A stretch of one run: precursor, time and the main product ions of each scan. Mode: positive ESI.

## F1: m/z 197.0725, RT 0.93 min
[140.045 100]
[123.080 15]
[182.044 11]
[98.059 10]
[135.044 9]
[112.050 7]
[141.048 7]
[112.991 6]
[138.034 6]
[136.083 5]
[93.068 5]
[137.093 5]
[92.049 5]
[109.097 5]

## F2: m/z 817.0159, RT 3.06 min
[419.004 100]
[421.002 91]
[420.010 17]
[422.998 16]
[221.018 14]
[422.004 11]
[238.985 8]
[223.017 6]
[240.985 4]
[425.004 4]

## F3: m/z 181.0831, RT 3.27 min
[165.011 100]
[137.017 34]
[123.082 15]
[139.013 7]
[166.014 6]
[138.024 5]
[93.046 5]
[167.004 4]

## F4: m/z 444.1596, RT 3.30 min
[299.085 100]
[444.156 24]
[325.101 24]
[300.087 19]
[256.043 19]
[267.116 9]
[326.106 9]
[224.094 7]
[195.074 7]
[172.097 6]
[173.089 5]
[267.058 5]
[122.061 5]
[102.053 4]
[250.110 4]
[269.137 4]
[165.064 4]
[265.094 4]
[136.079 4]
[185.125 4]
[270.152 4]
[202.085 4]
[155.083 4]
[223.084 4]
[113.063 3]
[227.102 3]
[442.174 3]
[121.081 3]
[279.093 3]
[184.108 3]
[327.102 3]

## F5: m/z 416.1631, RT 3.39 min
[269.074 100]
[237.103 85]
[226.030 22]
[295.087 20]
[270.078 17]
[414.151 16]
[368.198 15]
[263.118 15]
[238.104 10]
[236.093 9]
[285.068 8]
[416.160 8]
[103.038 8]
[207.112 7]
[152.068 7]
[172.098 7]
[239.117 5]
[156.100 5]
[296.087 5]
[278.116 5]
[251.120 5]
[164.066 5]
[179.067 5]
[146.080 5]
[271.082 5]
[195.110 4]
[262.113 4]
[368.163 4]
[414.211 4]
[140.069 4]
[274.111 4]
[385.264 4]
[112.084 4]
[152.105 4]
[239.152 4]
[86.096 4]

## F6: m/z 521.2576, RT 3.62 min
[521.257 100]
[519.206 3]
[279.125 2]
[293.135 2]
[232.114 2]
[133.086 2]
[519.281 2]
[349.157 2]
[123.039 2]
[184.107 2]
[292.065 2]
[216.108 2]
[229.115 1]
[358.149 1]
[323.094 1]
[281.144 1]
[297.205 1]
[169.088 1]
[297.066 1]
[402.027 1]
[173.138 1]
[187.139 1]
[295.111 1]
[504.267 1]
[218.079 1]
[165.075 1]
[393.249 1]
[328.111 1]
[394.149 1]
[183.060 1]

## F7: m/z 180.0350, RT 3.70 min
[165.011 100]
[137.017 61]
[166.014 13]
[180.034 10]
[123.081 8]
[136.076 7]
[138.021 5]
[167.009 5]
[139.008 3]

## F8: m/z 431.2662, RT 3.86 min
[307.190 100]
[431.266 35]
[195.113 27]
[308.192 17]
[221.129 14]
[180.102 12]
[248.151 10]
[306.181 10]
[262.191 9]
[304.118 7]
[112.076 7]
[207.112 6]
[166.086 6]
[149.108 5]
[203.154 4]
[194.104 4]
[305.122 4]
[204.164 4]
[193.098 4]
[196.117 3]
[247.144 3]

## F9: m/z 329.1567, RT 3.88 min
[314.130 100]
[231.057 48]
[294.124 4]

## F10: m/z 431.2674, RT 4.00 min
[307.190 100]
[195.113 23]
[431.266 19]
[308.195 17]
[221.130 13]
[180.102 12]
[248.153 11]
[262.193 7]
[306.182 6]
[207.113 6]
[203.157 6]
[112.076 5]
[193.099 4]
[149.109 4]
[166.087 4]

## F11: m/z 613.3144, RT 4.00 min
[481.271 100]
[463.262 37]
[482.274 28]
[613.317 19]
[464.258 16]
[483.279 5]
[465.258 4]
[446.237 4]

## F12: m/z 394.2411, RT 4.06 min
[271.122 100]
[272.127 34]
[226.124 15]
[212.108 11]
[273.130 5]
[120.081 5]

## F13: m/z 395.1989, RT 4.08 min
[271.122 100]
[272.128 33]
[226.124 13]
[212.108 10]
[120.081 4]
[273.132 4]
[124.076 4]

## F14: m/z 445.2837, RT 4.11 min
[321.206 100]
[445.282 42]
[180.103 36]
[221.130 33]
[299.141 23]
[322.211 19]
[276.209 14]
[195.112 13]
[320.198 13]
[207.114 10]
[317.153 10]
[208.121 9]
[166.088 7]
[300.143 7]
[262.169 6]
[248.176 6]
[249.162 6]
[149.109 5]
[126.092 5]
[301.156 5]
[193.098 4]
[194.105 4]
[291.168 4]
[318.152 4]
[251.118 4]
[124.077 3]
[84.082 3]
[277.211 3]

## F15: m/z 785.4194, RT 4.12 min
[785.420 100]
[229.158 2]
[410.176 2]
[271.122 2]
[405.202 2]
[399.204 2]
[209.080 2]
[134.087 2]
[267.126 2]
[195.103 2]
[213.159 2]
[151.076 2]
[283.122 1]
[647.381 1]
[782.445 1]
[156.074 1]
[211.100 1]
[239.128 1]
[331.122 1]
[418.150 1]
[639.255 1]
[323.147 1]

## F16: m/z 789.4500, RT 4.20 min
[789.452 100]
[346.123 12]
[415.198 6]
[181.084 6]
[283.114 5]
[197.078 5]
[209.081 4]
[255.122 4]
[485.249 4]
[368.105 4]
[431.181 4]
[787.292 3]
[457.238 3]
[785.409 3]
[369.192 3]
[332.140 3]
[387.199 3]
[447.192 3]
[786.420 3]
[441.176 3]
[401.182 3]
[400.215 3]
[297.136 3]
[397.187 3]
[211.099 2]
[441.252 2]
[444.197 2]
[267.123 2]
[471.228 2]
[473.231 2]
[133.084 2]
[369.164 2]

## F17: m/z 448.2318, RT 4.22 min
[448.232 100]
[180.103 80]
[124.074 15]
[188.076 12]
[302.150 11]
[145.134 10]
[445.221 9]
[169.086 8]
[162.090 8]
[152.072 8]
[304.172 8]
[132.012 7]
[285.126 7]
[303.172 7]
[445.285 7]
[133.083 6]
[166.084 6]
[225.073 5]
[233.071 5]
[393.216 5]
[305.148 5]
[251.083 5]
[271.129 5]
[321.124 5]
[123.078 5]
[97.065 5]
[251.131 5]
[244.102 5]
[255.091 5]
[409.184 4]
[281.136 4]
[298.124 4]
[446.724 4]
[295.131 4]
[321.210 4]
[99.046 4]

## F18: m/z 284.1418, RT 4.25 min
[284.141 100]
[269.118 66]
[136.076 25]
[241.123 12]
[270.121 9]
[137.085 8]
[123.079 8]
[147.055 7]
[226.100 7]
[161.071 7]
[109.068 7]
[133.103 7]
[254.093 6]
[180.105 5]
[138.087 5]
[252.114 5]
[162.072 4]
[91.055 4]
[93.064 4]
[187.111 4]
[124.076 4]
[107.087 4]
[151.020 4]
[154.084 3]
[188.092 3]
[165.089 3]
[121.066 3]
[193.073 3]

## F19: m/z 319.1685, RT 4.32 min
[148.077 100]
[166.088 64]
[194.083 50]
[176.071 19]
[134.061 15]
[149.081 11]
[135.069 9]
[258.114 8]
[195.086 6]
[259.147 6]
[124.076 6]
[136.076 5]
[132.081 5]
[106.066 5]
[216.104 4]
[230.120 4]
[167.091 3]
[229.135 3]
[273.163 3]
[138.091 3]

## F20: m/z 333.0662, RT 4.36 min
[257.131 100]
[229.136 30]
[241.100 19]
[140.144 14]
[285.125 12]
[258.133 10]
[226.075 9]
[212.108 9]
[314.132 7]
[214.123 7]
[283.111 7]
[303.136 7]
[123.082 6]
[255.116 6]
[231.057 5]
[213.106 5]
[333.069 5]
[228.089 5]
[245.109 5]
[189.105 5]
[243.116 4]
[240.095 4]
[217.045 4]
[180.102 4]
[109.068 4]
[169.088 3]
[242.102 3]
[148.076 3]

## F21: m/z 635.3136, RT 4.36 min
[633.344 100]
[343.169 29]
[635.316 7]
[344.172 6]
[333.069 4]
[133.088 4]
[89.060 3]

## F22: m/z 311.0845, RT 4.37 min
[156.078 100]
[108.045 40]
[156.013 31]
[92.050 19]
[311.083 13]
[154.062 11]
[245.107 10]
[173.060 9]
[218.026 9]
[155.070 6]
[157.081 6]
[230.082 4]
[127.051 4]
[141.055 4]

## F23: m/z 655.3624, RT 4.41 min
[655.359 100]
[341.152 41]
[652.349 15]
[652.851 9]
[133.087 6]
[468.170 5]
[89.060 5]
[653.353 4]
[437.241 3]
[217.075 3]
[342.154 3]
[481.269 2]
[349.188 2]
[303.141 2]
[305.161 2]
[393.212 2]
[301.157 2]
[525.297 2]
[446.185 2]
[166.089 2]
[319.169 2]
[261.139 1]
[653.850 1]
[447.174 1]

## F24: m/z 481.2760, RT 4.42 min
[481.277 100]
[461.185 6]
[159.119 5]
[359.162 5]
[194.082 5]
[463.262 4]
[156.078 4]
[446.238 4]
[110.073 4]
[447.170 4]
[464.253 3]
[417.159 3]
[334.214 3]
[138.093 3]
[180.105 3]
[354.163 3]
[466.301 3]
[428.222 3]
[283.112 3]
[345.147 3]
[267.120 3]
[125.082 3]
[289.127 3]
[379.147 3]
[189.099 3]
[89.060 2]
[299.148 2]
[361.199 2]
[124.077 2]
[460.311 2]
[417.199 2]
[435.219 2]
[355.163 2]
[113.098 2]
[448.176 2]
[137.057 2]

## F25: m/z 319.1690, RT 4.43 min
[148.077 100]
[166.088 68]
[194.084 60]
[176.072 24]
[134.061 20]
[149.082 12]
[124.077 9]
[167.093 6]
[106.066 6]
[195.087 5]
[132.082 5]
[231.151 4]
[135.067 4]
[136.076 4]
[177.080 3]

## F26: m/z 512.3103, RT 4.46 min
[494.299 100]
[396.332 93]
[414.343 58]
[495.302 32]
[397.333 26]
[112.076 24]
[415.344 14]
[180.105 11]
[496.305 9]
[255.217 5]
[197.082 4]
[353.184 4]
[225.137 4]
[209.081 4]
[123.044 4]
[398.335 4]
[267.126 4]
[89.059 4]
[124.076 3]
[169.091 3]
[124.115 3]
[269.133 3]
[390.169 3]
[121.063 3]
[510.279 3]
[450.180 3]

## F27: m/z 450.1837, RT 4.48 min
[390.161 100]
[391.152 38]
[373.135 18]
[450.183 16]
[377.155 11]
[199.089 9]
[392.151 9]
[433.159 5]
[448.176 5]
[185.073 4]
[333.136 4]
[374.139 3]
[192.093 3]

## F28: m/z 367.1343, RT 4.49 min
[163.041 100]
[135.045 22]
[188.073 18]
[145.031 13]
[164.043 12]
[146.062 7]
[117.034 7]
[159.093 4]
[180.101 4]

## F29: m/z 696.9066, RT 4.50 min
[133.087 100]
[89.061 74]
[177.113 29]
[305.160 16]
[437.245 16]
[87.045 15]
[155.072 15]
[393.216 15]
[450.178 15]
[287.153 15]
[481.265 13]
[569.326 12]
[137.058 11]
[331.178 10]
[525.296 10]
[269.141 9]
[573.251 9]
[349.188 8]
[375.207 8]
[166.090 8]
[243.124 8]
[134.091 7]
[111.045 7]
[199.101 7]
[415.204 7]
[281.140 6]
[482.275 6]
[255.122 6]
[131.071 6]
[73.029 6]
[394.219 6]
[301.159 6]
[217.107 6]
[261.131 6]
[674.869 6]
[123.042 5]

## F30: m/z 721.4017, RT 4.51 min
[721.400 100]
[718.391 14]
[718.892 9]
[133.087 8]
[719.395 6]
[89.060 5]
[393.216 3]
[177.115 3]
[437.243 3]
[472.219 2]
[305.159 2]
[481.267 2]
[261.137 2]
[525.296 2]
[719.893 2]
[349.186 2]
[111.046 2]
[569.328 1]
[287.151 1]
[155.071 1]
[217.110 1]
[438.246 1]
[403.204 1]
[375.204 1]
[175.097 1]
[199.097 1]
[221.144 1]
[181.086 1]
[99.047 1]
[283.180 1]
[331.179 1]
[197.078 1]
[329.166 1]
[131.071 1]
[570.325 1]
[357.159 1]

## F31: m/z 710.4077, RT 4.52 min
[148.114 100]
[133.088 17]
[89.059 13]
[149.118 10]
[393.216 9]
[437.242 8]
[481.265 8]
[569.319 7]
[177.114 7]
[525.298 6]
[349.188 6]
[305.161 5]
[343.170 4]
[134.091 4]
[710.404 3]

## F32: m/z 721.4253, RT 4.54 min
[133.087 100]
[89.060 51]
[177.114 42]
[718.391 28]
[718.893 27]
[137.061 15]
[719.390 12]
[131.072 12]
[87.045 12]
[472.211 11]
[287.151 10]
[481.267 10]
[199.099 10]
[155.072 10]
[437.242 9]
[349.187 9]
[327.207 9]
[134.091 9]
[157.085 8]
[371.232 8]
[195.126 8]
[331.178 7]
[113.061 7]
[201.117 7]
[283.178 7]
[719.892 7]
[419.232 6]
[255.123 6]
[329.164 6]
[375.208 6]
[473.213 6]
[525.299 5]
[569.327 5]
[219.129 5]
[151.097 5]
[243.129 5]

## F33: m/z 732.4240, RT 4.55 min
[133.087 100]
[437.241 43]
[89.061 40]
[349.187 33]
[393.212 32]
[481.270 32]
[305.160 31]
[569.324 29]
[525.295 28]
[177.115 24]
[303.175 18]
[261.131 17]
[131.071 16]
[209.078 15]
[287.155 14]
[415.202 14]
[613.334 13]
[341.158 13]
[482.274 13]
[371.173 12]
[137.057 11]
[403.198 11]
[526.299 11]
[729.906 11]
[283.119 10]
[95.051 10]
[267.126 10]
[418.219 10]
[163.062 10]
[113.060 10]
[111.045 10]
[657.373 10]
[255.120 9]
[323.149 9]
[653.344 9]
[729.375 9]

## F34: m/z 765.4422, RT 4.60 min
[133.087 100]
[89.061 57]
[177.115 37]
[762.419 36]
[87.045 23]
[762.921 17]
[197.081 15]
[137.060 13]
[569.321 11]
[301.160 11]
[131.073 11]
[331.178 11]
[763.427 11]
[349.187 10]
[134.089 9]
[305.160 9]
[419.232 9]
[111.044 8]
[507.290 8]
[763.922 8]
[375.214 8]
[178.118 8]
[393.221 7]
[403.197 7]
[287.155 7]
[613.349 7]
[225.114 7]
[139.081 6]
[475.219 6]
[481.267 6]
[155.076 6]
[415.215 6]
[243.125 6]
[181.088 6]
[175.096 6]
[195.125 5]

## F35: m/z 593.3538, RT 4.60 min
[343.171 100]
[344.174 22]
[591.326 16]
[466.241 9]
[467.247 8]
[345.177 3]

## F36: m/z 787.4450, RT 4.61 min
[787.442 100]
[133.087 13]
[784.433 11]
[784.937 9]
[89.060 7]
[785.430 6]
[177.114 6]
[481.271 3]
[349.187 3]
[525.296 3]
[569.330 2]
[393.220 2]
[613.350 2]
[331.182 2]
[111.045 2]
[87.046 2]
[526.301 2]
[199.100 1]
[419.238 1]
[305.169 1]
[180.104 1]
[131.072 1]
[438.247 1]
[785.938 1]
[166.091 1]
[327.206 1]
[437.235 1]
[255.120 1]
[267.118 1]
[137.063 1]
[413.174 1]
[570.336 1]
[301.159 1]
[458.208 1]
[371.176 1]
[375.204 1]

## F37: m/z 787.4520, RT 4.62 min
[787.443 100]
[133.088 29]
[462.213 21]
[89.061 17]
[177.115 12]
[784.938 10]
[784.440 7]
[137.063 6]
[785.438 6]
[613.359 5]
[437.246 5]
[430.337 5]
[448.354 5]
[785.383 4]
[343.173 4]
[463.216 4]
[131.072 4]
[99.045 4]
[211.105 4]
[221.141 4]
[393.210 4]
[657.381 3]
[155.071 3]
[87.045 3]
[569.328 3]
[90.065 3]
[419.236 3]
[481.272 3]
[349.195 3]
[283.179 3]
[287.150 3]
[301.158 3]
[166.090 3]
[359.175 3]
[525.298 3]
[409.194 3]

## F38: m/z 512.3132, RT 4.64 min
[396.333 100]
[494.302 65]
[397.335 34]
[495.303 28]
[414.342 27]
[112.077 12]
[415.348 10]
[496.304 7]
[255.217 7]
[512.309 6]
[267.125 6]
[89.062 5]
[398.342 5]
[181.087 5]
[137.059 4]
[123.045 4]
[161.134 4]
[353.186 4]
[237.114 4]
[133.088 4]
[138.064 4]
[309.174 3]
[283.122 3]
[385.148 3]
[207.101 3]
[295.120 3]

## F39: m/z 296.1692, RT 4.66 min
[124.078 100]
[285.166 67]
[125.085 51]
[164.073 46]
[110.063 39]
[136.078 33]
[211.127 33]
[225.144 23]
[269.135 22]
[283.149 20]
[271.149 18]
[270.142 17]
[212.134 17]
[96.083 15]
[286.169 15]
[180.107 9]
[126.094 8]
[210.120 7]
[106.069 7]
[123.084 6]
[284.155 6]
[197.111 6]
[226.150 6]
[165.077 6]
[162.095 5]
[237.116 5]
[265.140 5]
[111.066 5]
[166.088 5]
[81.057 5]
[138.093 4]
[239.159 4]
[279.156 4]
[272.152 4]
[282.144 4]
[152.082 4]

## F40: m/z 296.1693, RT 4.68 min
[124.078 100]
[285.167 55]
[164.074 40]
[125.086 38]
[211.128 38]
[110.063 37]
[136.078 27]
[225.144 22]
[283.152 21]
[271.149 17]
[269.135 16]
[270.143 14]
[212.134 12]
[96.082 9]
[180.106 8]
[226.149 7]
[284.157 6]
[210.118 6]
[265.139 6]
[224.135 6]
[286.168 6]
[106.066 6]
[239.159 5]
[282.144 5]
[81.059 4]
[162.095 4]
[126.094 4]
[223.129 4]
[111.064 4]
[213.139 4]
[166.092 3]
[123.081 3]

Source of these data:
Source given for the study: Homo sapiens
MS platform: maXis
Preparation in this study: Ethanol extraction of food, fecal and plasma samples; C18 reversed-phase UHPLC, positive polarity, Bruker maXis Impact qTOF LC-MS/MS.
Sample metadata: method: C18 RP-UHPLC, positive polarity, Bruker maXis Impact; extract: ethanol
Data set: CIAO C18-LC-MS/MS Positive Polarity
Keywords: fecal, plasma, food
MassIVE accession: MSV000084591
